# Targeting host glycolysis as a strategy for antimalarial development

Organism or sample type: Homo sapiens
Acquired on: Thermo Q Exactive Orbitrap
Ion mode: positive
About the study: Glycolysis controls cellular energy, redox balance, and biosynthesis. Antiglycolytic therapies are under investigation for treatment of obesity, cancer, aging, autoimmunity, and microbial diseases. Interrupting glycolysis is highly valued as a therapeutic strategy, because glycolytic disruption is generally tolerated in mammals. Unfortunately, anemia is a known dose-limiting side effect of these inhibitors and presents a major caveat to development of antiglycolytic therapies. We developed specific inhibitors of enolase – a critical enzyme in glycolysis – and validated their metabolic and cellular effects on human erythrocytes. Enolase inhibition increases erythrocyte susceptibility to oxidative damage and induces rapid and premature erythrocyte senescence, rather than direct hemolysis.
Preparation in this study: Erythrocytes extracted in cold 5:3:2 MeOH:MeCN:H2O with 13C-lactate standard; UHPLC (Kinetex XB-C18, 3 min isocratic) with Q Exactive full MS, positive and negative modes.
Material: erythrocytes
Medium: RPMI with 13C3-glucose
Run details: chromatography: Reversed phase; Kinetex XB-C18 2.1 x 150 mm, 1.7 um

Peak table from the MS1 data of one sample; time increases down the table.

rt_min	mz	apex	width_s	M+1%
0.87	202.988	4.9e4	9	-
0.88	131.123	6.9e4	7	-
0.88	234.956	5.4e4	6	-
0.88	104.108	5.1e4	7	-
0.89	156.138	5.3e4	7	-
0.91	79.029	6.8e4	18	-
0.93	217.957	2.0e5	41	-
0.93	158.003	9.0e4	55	-
0.93	111.520	8.8e4	39	-
0.93	238.928	8.6e4	43	-
0.93	121.966	8.5e4	56	-
0.93	97.077	5.9e4	3	-
0.93	219.195	5.7e4	5	-
0.93	117.070	4.6e4	3	-
0.94	90.508	5.7e4	7	-
0.95	313.429	9.2e4	5	-
0.95	162.998	5.9e4	19	-
0.95	150.055	5.9e4	27	-
0.95	392.287	5.6e4	9	-
0.97	136.953	7.5e4	24	-
0.97	139.963	7.3e4	20	-
0.97	184.867	7.1e4	3	-
0.97	72.938	5.7e4	20	-
0.98	198.209	1.7e5	7	-
1.00	102.536	1.2e5	18	-
1.01	221.931	1.8e5	4	-
1.01	144.957	1.5e5	26	-
1.01	185.983	1.4e5	44	-
1.01	181.988	1.1e5	5	-
1.03	132.051	2.0e5	4	-
1.03	79.520	1.8e5	6	-
1.03	156.975	1.7e5	3	-
1.03	97.512	1.6e5	15	-
1.03	162.967	1.6e5	43	-
1.03	249.926	1.5e5	3	-
1.03	116.002	1.4e5	7	-
1.03	139.018	1.3e5	7	-
1.03	155.030	1.2e5	3	-
1.03	109.020	1.0e5	52	-
1.04	175.045	2.1e5	3	-
